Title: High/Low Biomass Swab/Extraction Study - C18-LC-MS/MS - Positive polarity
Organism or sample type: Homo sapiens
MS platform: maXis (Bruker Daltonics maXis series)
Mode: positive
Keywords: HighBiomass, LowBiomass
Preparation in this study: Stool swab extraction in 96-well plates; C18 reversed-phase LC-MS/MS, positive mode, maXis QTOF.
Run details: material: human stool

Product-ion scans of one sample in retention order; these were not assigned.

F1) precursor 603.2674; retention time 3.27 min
{"mass": [209.0485,227.0589,245.0693,246.0720,263.0812,291.1273,307.1434,319.1562,365.1371,415.1633,416.1680,417.1730,433.1760,569.2000],
 "i": [116,241,402,46,187,51,54,50,123,999,230,58,68,50]}

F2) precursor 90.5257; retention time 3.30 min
{"mass": [79.0174,88.0218,88.0853],
 "i": [746,999,138]}

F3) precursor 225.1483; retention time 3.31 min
{"mass": [128.0726,130.0466,131.0917,137.0971,164.0489,165.0910,174.0466,184.0702,193.0958,207.1382,207.1824,215.0979,223.1319,225.1472],
 "i": [211,208,218,471,247,227,211,240,224,743,269,215,256,999]}

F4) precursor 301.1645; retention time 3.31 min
{"mass": [95.0512,111.0482,113.0623,151.1085,163.1099,181.1280,191.1016,195.0735,228.1042,244.1007,247.1950,249.1544,267.1607,301.1673],
 "i": [434,528,471,528,402,704,829,534,402,553,521,534,647,999]}

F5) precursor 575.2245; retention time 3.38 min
{"mass": [160.9910,233.0795,234.0757,235.0874,363.1260,365.0911,365.1360,365.1919,366.1378,366.1922,367.0727,381.0445,572.2903],
 "i": [34,120,30,33,38,35,999,61,367,33,38,31,33]}

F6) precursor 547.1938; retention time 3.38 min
{"mass": [111.0818,149.0588,160.9898,177.1238,181.0509,233.0768,335.1079,335.1438,335.1799,337.1057,337.2038,338.1075,338.1952,517.2623],
 "i": [40,41,55,42,45,293,57,64,89,999,54,172,57,44]}

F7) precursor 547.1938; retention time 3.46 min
{"mass": [139.1190,177.0983,211.0579,233.0802,275.0952,325.6586,328.0993,337.1048,337.1978,338.1069,339.1076,339.1802,371.1678,537.2933],
 "i": [60,57,76,213,56,55,54,999,64,165,84,85,75,60]}

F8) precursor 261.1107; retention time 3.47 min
{"mass": [105.0320,123.1187,167.1033,182.1223,186.1129,187.1329,192.0886,209.1168,211.0781,218.1115,227.1333,243.1583,244.1744,258.0744],
 "i": [582,410,430,536,714,641,436,985,470,410,999,721,456,430]}

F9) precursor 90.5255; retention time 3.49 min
{"mass": [75.0124,79.0170,80.0305,88.0228,88.0591],
 "i": [304,999,268,790,82]}

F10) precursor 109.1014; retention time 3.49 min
{"mass": [79.0181,87.0007,88.0247,97.0307,97.9907,102.0087,109.0995],
 "i": [95,138,190,158,81,23,999]}

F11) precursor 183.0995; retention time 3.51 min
{"mass": [97.0307,101.0591,109.0999,123.0437,133.0268,148.0544,150.0691,156.1386,164.0590,164.0825,165.0869,166.0847,167.0675,183.0978],
 "i": [193,196,281,284,216,216,244,312,213,204,292,187,207,999]}

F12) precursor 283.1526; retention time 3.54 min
{"mass": [76.9378,135.1172,139.1144,186.1001,186.1161,188.0458,191.0568,232.0839,237.0627,247.1336,249.0961,264.1659,265.1412,283.1492],
 "i": [467,625,579,590,456,421,672,648,847,608,497,642,491,999]}

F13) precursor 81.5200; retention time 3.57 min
{"mass": [79.0156],
 "i": [999]}

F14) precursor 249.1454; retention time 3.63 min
{"mass": [111.0818,139.0091,141.0890,151.0647,160.0679,174.0573,189.1054,194.0587,207.1226,219.1350,220.0951,222.1028,230.0966,243.0894],
 "i": [787,787,774,749,974,774,849,999,737,774,762,849,949,887]}

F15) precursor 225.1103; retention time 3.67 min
{"mass": [91.0697,115.0797,127.0793,139.0583,185.0779,194.0891,197.1228,202.1087,206.1109,208.1510,209.1528,212.0849,216.0994,225.1103],
 "i": [280,324,506,284,298,289,315,289,346,280,280,302,329,999]}

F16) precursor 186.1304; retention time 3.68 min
{"mass": [85.0294,93.0383,97.1060,100.0882,143.9970,145.1058,151.0500,162.0044,163.1159,165.0002,167.1088,169.1214,181.1248,182.1360],
 "i": [572,792,478,396,591,892,452,452,999,484,402,704,578,434]}

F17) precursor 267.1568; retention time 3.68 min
{"mass": [88.9534,135.0872,137.0993,139.1122,145.0915,204.1148,211.1346,216.1081,217.0884,231.1049,244.0916,257.0889,257.1239,267.1553],
 "i": [154,154,211,302,162,173,165,197,197,162,167,194,159,999]}

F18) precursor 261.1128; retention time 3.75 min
{"mass": [115.0519,158.0643,161.1058,162.1573,173.0435,183.0951,193.0490,221.1260,229.1106,239.1177,243.0923,245.1083,251.0847,261.1161],
 "i": [512,545,619,619,594,652,545,503,470,479,512,503,561,999]}

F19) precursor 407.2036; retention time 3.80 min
{"mass": [101.0611,181.0884,191.0762,192.0797,245.1364,251.1307,288.0628,361.1042,372.1936,389.1863,391.2474,403.6751,405.1863,407.2056],
 "i": [296,359,349,311,526,516,311,325,291,454,497,301,315,999]}

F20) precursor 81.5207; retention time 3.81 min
{"mass": [79.0187,79.5192,79.6807],
 "i": [999,484,182]}

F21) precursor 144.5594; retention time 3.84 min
{"mass": [84.9580,97.9904,102.0509,103.9578,104.0042,104.0754,107.0804,121.9663,122.0188,127.0425,127.0889,133.0521,139.0052,143.0343],
 "i": [738,799,830,646,876,646,999,984,938,861,846,876,938,846]}

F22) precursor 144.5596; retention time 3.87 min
{"mass": [75.0245,85.9654,97.9948,98.0971,103.0799,104.0097,105.0350,121.9653,122.0214,124.0457,126.1002,126.9724,134.0792,139.0113],
 "i": [520,438,724,418,510,999,418,683,714,683,469,449,571,510]}

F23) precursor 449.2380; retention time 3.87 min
{"mass": [99.0446,171.1012,190.0962,219.1554,225.1143,227.1250,239.1529,245.1399,337.1078,413.2230,429.2263,431.2330,432.2301,447.2303],
 "i": [821,638,500,539,677,572,467,808,565,585,480,697,638,999]}

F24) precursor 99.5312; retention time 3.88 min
{"mass": [79.0182,88.0220,90.9881,95.9877,96.0130,97.0284],
 "i": [852,772,999,413,599,892]}

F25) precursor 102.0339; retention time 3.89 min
{"mass": [79.0163,80.0252,81.0136,88.0228,89.0433,91.0268,97.0294,97.0777,100.0311],
 "i": [612,102,100,999,100,90,225,31,217]}

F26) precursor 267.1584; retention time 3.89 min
{"mass": [91.0563,172.0875,175.0499,186.0878,187.0791,191.0842,210.1203,216.0757,224.1159,230.0962,242.0724,255.1349,256.0847,267.1574],
 "i": [155,153,134,155,146,173,132,176,134,155,134,153,169,999]}

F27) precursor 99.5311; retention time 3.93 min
{"mass": [88.0254,96.0091,97.0327],
 "i": [999,518,745]}

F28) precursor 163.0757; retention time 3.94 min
{"mass": [81.9684,98.9714,105.0308,121.0327,121.9684,123.0401,128.0502,130.0465,133.0589,139.9803,140.0351,141.9757,143.9995,163.0774],
 "i": [154,128,304,206,148,204,161,143,161,282,156,146,186,999]}

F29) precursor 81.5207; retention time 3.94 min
{"mass": [75.7253,79.0185,79.5156],
 "i": [408,999,788]}

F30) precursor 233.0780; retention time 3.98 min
{"mass": [87.0465,95.0802,123.1173,138.0050,169.9606,172.0985,183.1622,191.0732,196.0771,200.0971,209.0595,224.1160,229.7525,233.0789],
 "i": [183,194,164,213,197,270,205,194,175,175,166,161,166,999]}

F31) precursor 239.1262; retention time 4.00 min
{"mass": [105.0335,109.0209,130.0420,135.0408,156.0607,163.0751,167.0442,187.0546,204.0662,205.0899,205.1184,226.0846,237.0634,239.1249],
 "i": [636,193,201,196,172,236,188,167,164,180,167,207,185,999]}

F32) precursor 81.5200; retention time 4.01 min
{"mass": [79.0173],
 "i": [999]}

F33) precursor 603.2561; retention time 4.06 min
{"mass": [218.0853,239.0575,261.1112,263.1126,293.1736,337.0981,364.0225,364.1857,365.1362,365.1857,366.1380,415.2407,420.6955,584.1411],
 "i": [51,40,210,72,40,48,41,54,999,90,280,40,46,40]}

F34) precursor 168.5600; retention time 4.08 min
{"mass": [81.8911,105.0337,109.0694,110.0093,114.0665,115.0113,124.0456,124.9907,133.0153,144.9548,151.0718,154.0530,155.0813,166.0693],
 "i": [325,999,320,262,301,247,320,233,223,281,238,247,364,315]}

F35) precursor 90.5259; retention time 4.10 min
{"mass": [79.0176,86.0981,88.0233,88.5169,90.5237],
 "i": [999,122,764,391,686]}

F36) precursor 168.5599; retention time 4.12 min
{"mass": [105.0335,106.0382,110.0615,113.0052,124.0479,130.9787,133.0200,142.0322,148.0627,151.0279,154.0777,157.0511,158.0367,166.0538],
 "i": [999,211,120,136,124,193,225,128,124,165,124,614,134,479]}

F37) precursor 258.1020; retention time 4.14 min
{"mass": [105.0338,106.0384,115.0070,160.9898,163.0766,164.0793,165.0778,167.0700,179.0025,180.0045,197.0137,215.0207,219.0327,258.1013],
 "i": [167,55,38,147,164,169,44,39,86,35,79,61,44,999]}

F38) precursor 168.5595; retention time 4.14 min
{"mass": [83.9842,97.0019,97.9475,105.0340,106.0389,115.0045,128.0208,133.0182,141.0392,145.0650,146.0425,147.9721,157.0521,166.0560],
 "i": [88,128,96,999,237,331,90,201,122,123,126,97,441,277]}

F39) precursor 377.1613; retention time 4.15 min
{"mass": [105.0331,149.0627,160.9886,163.0769,166.0590,217.1441,248.0991,256.0567,258.1024,259.1046,262.1141,295.0824,296.0857,359.2441],
 "i": [74,106,181,94,83,104,74,75,999,139,124,116,102,219]}

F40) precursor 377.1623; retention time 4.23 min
{"mass": [105.0334,105.0553,160.9915,193.1537,197.0816,209.0667,231.0883,258.1028,259.1036,261.1052,262.1085,277.0698,295.0822,359.2433],
 "i": [47,47,62,60,77,52,45,999,101,50,48,56,71,47]}

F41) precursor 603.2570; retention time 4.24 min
{"mass": [230.1203,243.0941,246.0396,261.1115,262.1138,313.1201,363.1747,365.1381,365.1920,365.3316,366.1382,366.1986,367.1386,367.1636],
 "i": [32,44,34,350,100,34,34,999,32,33,261,42,44,52]}

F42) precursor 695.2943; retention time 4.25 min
{"mass": [209.0496,213.0413,227.0579,231.0562,246.0725,261.1067,269.0634,283.0805,365.1308,369.1919,457.1729,458.1728,459.1745,532.2588],
 "i": [80,119,92,78,102,134,147,98,81,89,999,362,169,85]}

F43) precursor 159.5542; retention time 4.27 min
{"mass": [95.0822,98.9932,99.0862,105.0342,106.0358,124.0546,130.9961,133.9940,135.0433,139.0535,140.9684,141.0865,143.0201,143.1034],
 "i": [234,375,307,999,210,268,302,190,239,253,117,288,171,263]}

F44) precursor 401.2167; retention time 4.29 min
{"mass": [97.0622,155.1087,157.0831,198.0870,215.0251,229.1457,258.1047,270.1095,285.1768,297.1258,317.0804,387.2354,399.3002,401.2205],
 "i": [510,772,708,503,453,666,779,489,673,545,595,999,673,907]}

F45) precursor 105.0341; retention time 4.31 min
{"mass": [95.0492,105.0332],
 "i": [365,999]}

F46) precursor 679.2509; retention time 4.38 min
{"mass": [153.0824,163.0776,175.1106,295.1720,336.7560,337.1030,338.1051,349.1993,365.1362,366.1379,367.1409,464.1408,471.1144,502.2205],
 "i": [74,147,76,81,75,431,105,94,999,217,102,83,134,80]}

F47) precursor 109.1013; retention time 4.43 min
{"mass": [79.0182,87.0045,97.0288,97.9869,98.0125,99.0169,109.1012],
 "i": [366,288,209,218,292,214,999]}

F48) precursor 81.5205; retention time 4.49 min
{"mass": [78.8433,78.9687,79.0182,79.5168],
 "i": [555,407,500,999]}

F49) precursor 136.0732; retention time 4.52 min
{"mass": [81.0333,113.0390,117.0394,123.0777,124.0518,136.0730],
 "i": [307,303,340,145,187,999]}

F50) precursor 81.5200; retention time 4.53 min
{"mass": [79.0217],
 "i": [999]}

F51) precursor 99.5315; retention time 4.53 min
{"mass": [82.0117,88.0257,97.0289,97.9889],
 "i": [137,465,999,297]}

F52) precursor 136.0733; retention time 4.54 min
{"mass": [94.0652,95.0493,95.0842,106.0440,115.0502,119.0830,136.0735],
 "i": [228,191,174,218,252,201,999]}

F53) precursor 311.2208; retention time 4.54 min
{"mass": [110.0532,127.1092,182.0635,187.1104,209.1228,220.1750,225.0934,239.0085,259.1234,263.2103,293.1750,293.2108,294.1686,311.2175],
 "i": [459,451,511,503,466,577,548,496,474,518,784,999,548,614]}

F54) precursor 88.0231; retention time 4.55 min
{"mass": [78.0000,79.0183],
 "i": [999,858]}

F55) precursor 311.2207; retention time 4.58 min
{"mass": [91.0525,93.0738,95.0860,146.1156,155.1069,166.0692,171.0665,227.0662,230.0901,237.1461,289.1542,293.2120,309.1709,311.2162],
 "i": [396,418,657,391,619,386,396,369,386,505,386,999,472,516]}

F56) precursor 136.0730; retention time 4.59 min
{"mass": [94.0651,105.0695,109.1019,117.9552,124.0509,136.0744],
 "i": [273,237,196,324,299,999]}

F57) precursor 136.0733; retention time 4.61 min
{"mass": [94.0690,104.0287,109.1019,113.0347,115.0518,117.9531,136.0744],
 "i": [72,35,93,77,200,144,999]}

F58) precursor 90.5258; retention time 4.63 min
{"mass": [79.0182,88.0231],
 "i": [426,999]}

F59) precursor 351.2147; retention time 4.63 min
{"mass": [151.0987,165.1278,177.0681,183.0923,183.1407,222.1974,229.1623,235.0689,238.1025,301.3351,309.1679,335.1815,349.1978,351.2120],
 "i": [193,179,193,179,182,190,215,182,176,218,187,187,425,999]}

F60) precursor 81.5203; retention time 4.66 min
{"mass": [76.5702,79.0184,79.0854,79.9026],
 "i": [819,999,278,236]}

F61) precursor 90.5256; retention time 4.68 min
{"mass": [79.0187,88.0242],
 "i": [999,993]}

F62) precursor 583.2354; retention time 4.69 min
{"mass": [183.1192,221.0548,267.1515,277.1006,337.1037,339.1741,341.2363,365.1291,405.1659,409.2140,523.2172,579.7477,581.3723,583.2311],
 "i": [434,246,544,236,264,253,239,278,246,232,284,239,309,999]}

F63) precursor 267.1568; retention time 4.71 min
{"mass": [109.0958,163.1055,165.1381,167.0650,188.1004,195.1402,218.1030,225.0218,246.1084,248.1503,249.1432,256.1587,263.0845,267.1605],
 "i": [247,220,213,227,250,210,298,203,207,217,207,288,237,999]}

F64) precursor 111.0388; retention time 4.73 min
{"mass": [79.0181,87.0038,88.0256,97.0101,97.0279,98.0164,99.0156,100.0166],
 "i": [739,707,244,520,528,309,999,317]}

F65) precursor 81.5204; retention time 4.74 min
{"mass": [79.0163,79.0943],
 "i": [999,123]}

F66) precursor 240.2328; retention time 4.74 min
{"mass": [94.9465,99.0795,105.0349,115.1542,117.0904,143.0248,163.0757,165.1329,183.1733,184.2158,193.0516,196.1385,219.0759,240.2331],
 "i": [24,43,90,24,24,28,163,27,89,24,24,29,28,999]}

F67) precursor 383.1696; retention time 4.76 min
{"mass": [121.1046,135.0871,195.1409,197.1086,210.1203,231.0775,256.0822,323.1442,343.2998,347.1888,349.2060,367.2440,381.2239,383.1675],
 "i": [345,588,635,308,345,294,378,728,448,303,490,420,388,999]}

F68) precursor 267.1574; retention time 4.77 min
{"mass": [137.0945,149.0916,152.0754,153.0725,165.0946,167.0855,172.0980,177.1316,214.1076,235.0994,237.1249,248.1932,249.1516,267.1565],
 "i": [314,294,357,314,410,372,328,299,376,357,396,328,526,999]}

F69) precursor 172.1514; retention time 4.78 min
{"mass": [83.0865,95.0861,104.0105,109.0978,113.0602,114.0902,128.1075,130.0534,143.0867,150.0156,151.0645,155.1044,156.1344,172.1505],
 "i": [147,144,164,161,202,279,294,161,268,153,190,262,155,999]}

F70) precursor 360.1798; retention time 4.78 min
{"mass": [100.0901,105.0329,106.0423,155.1061,163.0750,164.0771,195.0707,200.1320,201.0556,207.1023,259.0817,309.1121,351.0421,355.0580],
 "i": [182,214,169,199,999,579,149,149,149,149,190,151,203,166]}

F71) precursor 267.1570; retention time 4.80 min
{"mass": [87.0583,95.0531,123.1174,147.0328,168.0712,172.1449,201.0781,203.1783,216.1342,227.0783,249.1537,259.1425,265.1491,267.1558],
 "i": [305,345,227,207,207,252,199,219,227,219,296,227,240,999]}

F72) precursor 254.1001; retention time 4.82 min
{"mass": [148.0714,163.0774,172.0953,206.0908,209.0662,219.1172,219.1820,221.1053,222.1057,232.9280,235.1306,241.1001,243.0986,254.1011],
 "i": [369,604,999,353,550,465,320,369,347,326,347,331,358,796]}

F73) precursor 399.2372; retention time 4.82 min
{"mass": [99.0427,121.1028,130.0921,153.0923,179.0128,227.1271,230.0723,245.1955,273.1601,291.2061,317.1511,330.1088,356.0854,380.2493],
 "i": [566,716,610,557,601,575,575,592,999,566,619,627,592,990]}

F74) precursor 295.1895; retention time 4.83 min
{"mass": [93.0709,111.0461,121.1072,151.1110,200.1321,238.1149,244.0760,249.1087,262.1181,264.0996,264.1499,265.1364,277.2239,295.1864],
 "i": [504,537,504,537,512,630,638,487,487,520,579,520,999,772]}

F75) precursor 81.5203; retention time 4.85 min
{"mass": [75.0074,79.0177],
 "i": [584,999]}

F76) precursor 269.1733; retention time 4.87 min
{"mass": [101.0592,105.0345,146.0558,181.0535,183.1032,186.1121,223.1306,224.1420,236.1353,237.0760,249.1088,250.1108,267.1521,269.1708],
 "i": [422,429,506,408,408,528,640,415,401,401,535,759,619,999]}

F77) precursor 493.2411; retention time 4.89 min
{"mass": [136.0826,145.0985,155.0888,156.0857,163.0344,227.0664,249.1063,261.1063,296.1975,327.1603,335.2102,337.1100,491.2681,493.2397],
 "i": [195,141,180,141,139,141,208,297,139,158,145,204,173,999]}

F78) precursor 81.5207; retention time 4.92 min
{"mass": [79.0183],
 "i": [999]}

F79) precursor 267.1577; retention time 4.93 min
{"mass": [95.0822,172.0969,181.0641,185.0939,186.1114,212.1397,223.1280,231.1833,236.1034,249.1859,251.1637,255.1255,265.0747,267.1578],
 "i": [236,440,260,244,287,236,338,275,240,244,263,236,252,999]}

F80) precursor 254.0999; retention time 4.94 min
{"mass": [109.0231,113.0707,163.0757,180.0703,195.0979,197.0863,226.1027,229.0691,235.0842,237.1903,239.0975,239.1318,239.1590,243.1139],
 "i": [568,568,999,672,793,551,560,534,534,870,723,680,568,629]}

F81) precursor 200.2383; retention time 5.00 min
{"mass": [91.0526,107.0475,109.1061,114.9644,133.0566,133.9917,139.0745,148.0689,153.1216,155.0145,159.9670,176.9279,188.0867,200.2360],
 "i": [127,123,123,112,134,103,114,98,125,110,101,103,152,999]}

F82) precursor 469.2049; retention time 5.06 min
{"mass": [145.1059,189.0941,233.0806,277.2397,312.1359,313.1343,313.1791,315.1711,320.1604,409.1841,461.5526,467.1800,467.2731,469.2108],
 "i": [364,448,489,375,416,380,500,364,354,500,406,364,442,999]}

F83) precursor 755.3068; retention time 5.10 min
{"mass": [195.1162,199.0814,235.1328,313.1899,377.0572,473.2395,575.2449,635.2636,695.2915,696.3175,737.4548,752.3853,753.4536,755.3123],
 "i": [267,160,163,231,168,165,219,192,299,182,163,185,170,999]}

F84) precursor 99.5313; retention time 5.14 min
{"mass": [86.9971,88.0237,97.0263],
 "i": [388,246,999]}

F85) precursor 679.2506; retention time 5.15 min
{"mass": [167.1035,257.2448,263.8492,337.1049,338.1030,365.1362,366.1374,368.2072,393.1071,525.8705,582.4989,617.7232,663.3652,677.3657],
 "i": [54,60,57,372,65,999,158,75,62,55,65,56,64,86]}

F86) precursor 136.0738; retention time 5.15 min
{"mass": [84.0407,97.9908,113.0411,117.0372,119.9524,124.0501,133.0547,136.0728],
 "i": [134,92,178,156,106,136,189,999]}

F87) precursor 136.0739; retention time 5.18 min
{"mass": [115.0433,115.1051,117.0888,128.8612,136.0736],
 "i": [288,93,265,23,999]}

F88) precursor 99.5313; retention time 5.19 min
{"mass": [79.0165,87.0139,88.0219,90.0047,97.0289,97.9889],
 "i": [385,111,999,379,353,320]}

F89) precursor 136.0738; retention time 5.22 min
{"mass": [109.1000,116.0028,119.0852,124.0590,136.0747],
 "i": [184,229,168,299,999]}

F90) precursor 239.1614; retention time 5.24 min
{"mass": [105.0323,123.0829,133.0842,159.1233,163.0745,164.0814,172.0980,176.0933,177.1211,195.0485,205.1499,215.0897,220.1160,239.1620],
 "i": [517,173,267,178,944,210,141,171,158,163,156,173,161,999]}

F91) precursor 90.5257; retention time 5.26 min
{"mass": [79.0178,88.0219,90.5240],
 "i": [471,999,519]}
